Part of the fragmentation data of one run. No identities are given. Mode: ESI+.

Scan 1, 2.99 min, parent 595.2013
BEGIN PEAKS
595.2025(100)
59.0638(13)
577.4785(11)
560.4684(3)
560.5087(3)
542.4650(3)
405.3821(3)
317.1004(2)
317.1165(2)
301.1382(2)
541.4480(2)
535.1966(2)
578.4979(1)
83.0870(1)
END PEAKS

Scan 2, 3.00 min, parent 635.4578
BEGIN PEAKS
635.4606(100)
355.2184(13)
59.0617(4)
553.2641(3)
553.2411(2)
553.2783(2)
88.1147(1)
357.2272(1)
END PEAKS

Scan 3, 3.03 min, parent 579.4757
BEGIN PEAKS
301.1401(100)
579.4761(34)
561.4858(10)
543.4553(3)
59.0627(2)
END PEAKS

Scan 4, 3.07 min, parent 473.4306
BEGIN PEAKS
88.1140(100)
59.0634(89)
413.2681(20)
406.3356(17)
420.3949(13)
388.3435(4)
88.0754(4)
END PEAKS

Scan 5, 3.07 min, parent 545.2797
BEGIN PEAKS
435.1667(100)
545.2797(55)
228.9996(31)
183.0402(11)
165.0305(7)
379.0948(4)
379.1208(4)
361.1053(3)
295.2153(3)
247.1592(3)
119.0799(3)
59.0610(2)
END PEAKS

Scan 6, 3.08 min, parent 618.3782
BEGIN PEAKS
618.3846(100)
88.1127(21)
337.2296(13)
531.2736(9)
125.1288(3)
338.2325(2)
END PEAKS

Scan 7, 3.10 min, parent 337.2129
BEGIN PEAKS
59.0625(100)
337.2114(72)
279.0956(7)
END PEAKS

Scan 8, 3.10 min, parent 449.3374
BEGIN PEAKS
449.3384(100)
59.0620(33)
367.2937(10)
367.2796(4)
57.0735(1)
END PEAKS

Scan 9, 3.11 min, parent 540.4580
BEGIN PEAKS
505.4270(100)
523.4292(55)
469.4030(51)
487.4062(46)
251.1934(31)
459.4120(26)
523.4578(12)
505.0688(12)
279.2441(12)
389.3374(10)
327.2001(9)
211.0931(5)
163.1412(4)
400.9835(3)
135.1147(2)
END PEAKS

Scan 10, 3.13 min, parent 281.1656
BEGIN PEAKS
151.0277(100)
150.0265(66)
149.0233(50)
281.1638(22)
207.0920(17)
121.0292(11)
206.0887(9)
123.0330(6)
205.0839(4)
122.0314(4)
207.1084(3)
END PEAKS

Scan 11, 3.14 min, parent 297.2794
BEGIN PEAKS
150.0258(100)
149.0221(96)
280.1641(49)
206.0904(29)
205.0844(13)
297.2818(11)
149.1462(6)
279.1593(6)
279.2324(5)
121.0268(3)
93.0335(3)
255.2285(3)
214.1510(3)
279.1788(2)
141.1246(2)
241.2063(2)
END PEAKS

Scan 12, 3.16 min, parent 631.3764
BEGIN PEAKS
631.3779(100)
59.0618(5)
571.2684(4)
184.0723(2)
286.1755(2)
287.1804(1)
END PEAKS

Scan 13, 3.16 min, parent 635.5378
BEGIN PEAKS
635.5364(100)
329.2453(35)
355.2129(23)
59.0626(12)
337.2170(7)
END PEAKS

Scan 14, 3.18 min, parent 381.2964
BEGIN PEAKS
381.2972(100)
102.1267(6)
323.2293(6)
280.1010(3)
103.1332(2)
363.3338(2)
345.3169(2)
123.1153(2)
103.1272(1)
251.0510(1)
205.0900(1)
END PEAKS

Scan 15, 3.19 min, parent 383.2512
BEGIN PEAKS
323.2239(100)
383.2554(56)
301.1418(8)
341.2360(5)
365.3422(2)
END PEAKS

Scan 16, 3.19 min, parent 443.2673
BEGIN PEAKS
323.2259(100)
443.2701(58)
309.2116(39)
383.2446(15)
383.2650(7)
341.2358(4)
425.2505(2)
END PEAKS

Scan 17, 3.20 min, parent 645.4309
BEGIN PEAKS
301.1424(100)
645.4315(59)
367.2863(16)
460.2927(7)
585.3839(7)
613.4594(5)
585.4116(4)
301.0738(3)
525.2711(2)
END PEAKS

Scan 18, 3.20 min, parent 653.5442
BEGIN PEAKS
653.5406(100)
637.2918(12)
59.0634(8)
593.3463(7)
593.4186(7)
617.4296(4)
309.2183(4)
636.3148(3)
401.2810(3)
401.3007(3)
368.2757(3)
413.2560(3)
368.2891(3)
637.3123(2)
612.5154(2)
219.1778(1)
301.1366(1)
615.3044(1)
END PEAKS

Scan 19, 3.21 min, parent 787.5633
BEGIN PEAKS
787.5606(100)
443.2666(66)
727.5395(32)
309.2095(17)
667.5198(14)
653.5056(8)
635.4972(6)
383.2459(5)
401.2610(4)
668.5471(2)
785.0815(2)
727.4106(2)
443.3201(1)
END PEAKS

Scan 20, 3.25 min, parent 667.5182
BEGIN PEAKS
667.5170(100)
607.4958(37)
323.2242(30)
309.2094(12)
383.2517(5)
607.4209(2)
625.4885(1)
625.5168(1)
324.2212(1)
END PEAKS

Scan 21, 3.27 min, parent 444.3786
BEGIN PEAKS
444.3779(100)
324.2259(50)
59.0625(33)
323.2254(16)
384.2610(9)
310.2138(6)
363.2890(5)
342.2325(4)
384.2420(4)
325.2237(3)
384.2784(3)
395.3164(2)
384.2070(2)
427.3392(2)
377.3081(2)
363.3156(2)
427.2765(1)
185.1204(1)
395.3487(1)
309.1976(1)
END PEAKS

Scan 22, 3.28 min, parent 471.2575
BEGIN PEAKS
471.2585(100)
413.2636(14)
436.3797(9)
418.3696(5)
411.2406(4)
59.0649(3)
328.2904(3)
113.0613(2)
418.3843(1)
411.2907(1)
454.3765(1)
435.3932(1)
END PEAKS

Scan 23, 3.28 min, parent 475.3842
BEGIN PEAKS
59.0638(100)
415.2891(80)
181.9622(35)
434.2159(27)
271.1169(21)
END PEAKS

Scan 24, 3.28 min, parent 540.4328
BEGIN PEAKS
523.3983(100)
523.4321(44)
253.1068(41)
191.1091(40)
505.4413(21)
235.0952(20)
207.1023(20)
505.0918(15)
251.1946(14)
487.4090(12)
459.4283(12)
271.1134(11)
165.0904(10)
193.0861(9)
505.0823(9)
481.2161(9)
209.1158(9)
372.9629(8)
207.1746(8)
211.0973(7)
147.0672(7)
523.3521(6)
505.3979(6)
469.4109(6)
341.0269(5)
149.1028(5)
131.0818(5)
149.0954(2)
END PEAKS

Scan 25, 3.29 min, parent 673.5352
BEGIN PEAKS
673.5315(100)
329.2434(63)
613.5060(41)
367.2814(11)
631.5244(10)
613.4175(10)
389.2763(7)
637.3975(7)
484.3747(5)
638.4669(4)
613.3817(4)
615.4680(4)
400.2389(3)
381.2305(3)
671.3570(3)
656.4974(3)
656.2623(3)
548.0355(2)
515.3254(2)
389.2592(2)
367.2363(2)
367.3060(2)
613.5388(2)
413.2653(1)
END PEAKS

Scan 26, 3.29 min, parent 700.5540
BEGIN PEAKS
659.2874(100)
700.5627(31)
END PEAKS

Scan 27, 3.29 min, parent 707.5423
BEGIN PEAKS
707.5335(100)
429.2343(48)
647.3834(33)
663.4427(21)
429.3021(14)
649.3277(12)
647.4399(12)
184.0788(11)
429.2527(10)
317.1133(9)
647.2523(8)
423.2903(7)
291.1668(6)
184.0644(4)
689.3887(4)
666.5420(4)
59.0608(4)
END PEAKS

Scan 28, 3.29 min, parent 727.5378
BEGIN PEAKS
667.5199(100)
607.4933(41)
727.5419(25)
323.2214(25)
309.2118(14)
443.2632(14)
683.4133(9)
323.2412(7)
668.5145(5)
383.2474(5)
413.2653(5)
544.3903(4)
667.5867(3)
443.3480(3)
449.3487(3)
607.5374(2)
END PEAKS

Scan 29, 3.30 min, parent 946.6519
BEGIN PEAKS
602.3606(100)
946.6564(44)
910.4784(15)
886.5939(11)
602.4125(9)
886.6128(7)
928.4340(4)
601.3944(3)
END PEAKS

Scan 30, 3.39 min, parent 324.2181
BEGIN PEAKS
324.2186(100)
149.0219(50)
279.1585(47)
205.0831(24)
263.9671(2)
END PEAKS

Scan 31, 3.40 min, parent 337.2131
BEGIN PEAKS
59.0630(100)
337.2142(60)
279.0988(6)
END PEAKS

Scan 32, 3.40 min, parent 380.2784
BEGIN PEAKS
102.1282(100)
149.0215(11)
279.1489(7)
60.0835(6)
251.0502(2)
END PEAKS

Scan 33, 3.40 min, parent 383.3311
BEGIN PEAKS
383.3314(100)
301.1401(24)
323.2256(15)
365.3145(6)
334.2851(6)
301.1609(3)
81.0696(3)
366.3040(2)
88.1130(1)
335.2480(1)
324.2302(1)
323.1916(1)
309.2725(1)
121.1045(1)
119.0814(1)
END PEAKS

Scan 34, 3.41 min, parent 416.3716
BEGIN PEAKS
416.3662(100)
399.3473(52)
381.3587(22)
381.3314(20)
129.0577(20)
119.0865(19)
398.3497(12)
349.3139(8)
283.2600(7)
267.2657(7)
133.0990(7)
121.1091(6)
207.2101(6)
399.2742(6)
399.3257(6)
381.3788(6)
319.2971(5)
120.0855(5)
95.0873(3)
367.3279(3)
175.0129(2)
111.0411(2)
88.1069(1)
71.0865(1)
END PEAKS

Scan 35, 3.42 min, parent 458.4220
BEGIN PEAKS
441.3260(100)
458.4242(80)
88.1131(59)
423.3892(53)
395.3987(46)
339.3097(31)
315.1856(26)
398.3130(21)
391.3578(17)
441.3708(13)
423.4073(13)
398.2883(13)
397.2870(13)
247.2073(7)
59.0668(6)
377.2953(4)
325.3010(4)
299.2454(4)
121.0711(2)
END PEAKS

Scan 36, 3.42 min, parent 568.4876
BEGIN PEAKS
533.4568(100)
551.4510(88)
515.4445(26)
551.4960(14)
327.2082(12)
497.4113(11)
497.4484(11)
508.2728(7)
89.0599(6)
415.3475(6)
389.3417(6)
221.1367(4)
313.3134(4)
279.2256(4)
497.4297(3)
177.1236(3)
265.2172(2)
END PEAKS

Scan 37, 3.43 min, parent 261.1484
BEGIN PEAKS
98.9754(100)
201.0641(77)
139.9968(34)
158.9845(27)
142.0353(26)
226.1751(22)
160.0085(18)
99.9747(15)
99.9818(7)
END PEAKS

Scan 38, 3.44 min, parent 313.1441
BEGIN PEAKS
149.0224(100)
91.0541(71)
205.0800(9)
295.2480(5)
251.1794(5)
245.2280(3)
239.0718(3)
205.0948(3)
81.0727(3)
296.2237(2)
271.9522(2)
205.1090(2)
END PEAKS

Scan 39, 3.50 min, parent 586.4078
BEGIN PEAKS
569.3737(100)
586.4099(40)
569.3995(39)
119.0868(25)
411.3004(20)
475.0027(16)
439.3387(16)
END PEAKS

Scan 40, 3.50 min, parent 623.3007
BEGIN PEAKS
623.3006(100)
563.2117(3)
59.0614(3)
233.0758(2)
59.0696(1)
184.0687(1)
END PEAKS

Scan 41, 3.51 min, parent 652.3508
BEGIN PEAKS
652.3512(100)
88.1139(12)
59.0598(1)
END PEAKS

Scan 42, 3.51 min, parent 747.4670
BEGIN PEAKS
506.1894(100)
618.3078(95)
674.3891(66)
618.3344(40)
730.4416(35)
729.5129(22)
600.3024(17)
562.2620(15)
674.3560(14)
294.1142(13)
177.0921(11)
276.1092(10)
562.2444(9)
438.2108(7)
730.3804(7)
400.1542(7)
618.3712(6)
685.5331(5)
438.1827(4)
184.0769(4)
276.0978(3)
END PEAKS

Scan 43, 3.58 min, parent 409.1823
BEGIN PEAKS
149.0229(100)
392.2875(83)
172.1150(52)
150.0260(43)
409.1814(33)
167.0328(17)
204.0870(12)
280.1619(11)
116.0514(9)
391.2847(8)
391.3577(8)
168.0359(7)
279.1629(6)
57.0723(4)
71.0864(4)
261.1516(4)
113.1320(4)
349.2403(4)
262.1484(3)
377.3313(2)
END PEAKS

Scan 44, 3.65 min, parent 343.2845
BEGIN PEAKS
302.1422(100)
301.1410(15)
163.0765(11)
298.3135(6)
327.0862(5)
326.3046(4)
119.0373(4)
88.1134(4)
301.1601(4)
240.2299(3)
231.1523(3)
101.0266(3)
280.9446(3)
259.1309(3)
194.9295(3)
282.9888(2)
256.1806(2)
241.9787(2)
END PEAKS

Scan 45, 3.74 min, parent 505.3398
BEGIN PEAKS
496.8772(100)
505.3386(90)
362.2230(18)
133.0853(18)
59.0625(13)
488.3665(12)
177.1089(11)
89.0601(10)
243.1499(7)
57.0745(5)
341.3350(5)
221.1363(5)
503.3004(5)
503.3142(5)
370.7365(4)
199.1207(4)
385.3683(4)
503.7726(4)
85.1003(4)
392.2813(4)
397.2421(3)
124.0841(3)
187.1540(3)
167.0402(3)
459.2918(2)
456.3413(2)
237.0731(2)
155.0982(2)
END PEAKS

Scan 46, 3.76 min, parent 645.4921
BEGIN PEAKS
645.4949(100)
184.0733(15)
255.1224(2)
367.2487(2)
628.3994(2)
560.4072(2)
460.2784(1)
627.4356(1)
255.1908(1)
217.1589(1)
628.2756(1)
587.4318(1)
585.3845(1)
541.2645(1)
END PEAKS

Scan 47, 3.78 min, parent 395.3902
BEGIN PEAKS
395.3874(100)
359.3600(13)
149.1256(10)
123.1191(9)
151.0293(8)
244.9739(8)
337.3142(6)
59.0645(6)
97.0679(3)
97.0999(3)
377.3716(3)
199.1724(2)
81.0734(2)
END PEAKS

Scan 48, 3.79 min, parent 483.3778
BEGIN PEAKS
483.3758(100)
474.8586(62)
466.3816(18)
133.0847(9)
340.2082(9)
348.7228(8)
221.1337(7)
265.1641(7)
85.1045(6)
177.1113(6)
441.2770(6)
423.2922(6)
59.0630(5)
89.0615(5)
448.3931(4)
466.3447(3)
430.3839(3)
341.3415(3)
197.2280(2)
END PEAKS

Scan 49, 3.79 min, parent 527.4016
BEGIN PEAKS
527.3991(100)
518.8885(11)
510.3987(5)
467.2504(3)
409.2599(3)
133.0830(3)
59.0623(3)
518.8669(3)
221.1305(2)
END PEAKS

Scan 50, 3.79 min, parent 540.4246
BEGIN PEAKS
505.4036(100)
253.1082(74)
523.4066(72)
523.4294(42)
487.4257(41)
523.3854(41)
235.0981(28)
239.2017(23)
59.0663(17)
505.3492(17)
389.2689(15)
165.0929(14)
327.2011(13)
191.1042(12)
271.1150(12)
253.0962(12)
209.1023(11)
79.0528(10)
133.0724(9)
523.4946(8)
505.3714(8)
505.4460(8)
193.0826(5)
END PEAKS

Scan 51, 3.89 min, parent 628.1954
BEGIN PEAKS
371.1006(100)
628.1938(84)
355.0695(83)
445.1197(30)
223.0617(24)
281.0502(20)
266.9983(19)
341.0174(16)
429.0886(16)
593.1556(9)
297.0812(8)
611.1677(7)
207.0312(6)
241.0734(3)
389.1104(3)
END PEAKS

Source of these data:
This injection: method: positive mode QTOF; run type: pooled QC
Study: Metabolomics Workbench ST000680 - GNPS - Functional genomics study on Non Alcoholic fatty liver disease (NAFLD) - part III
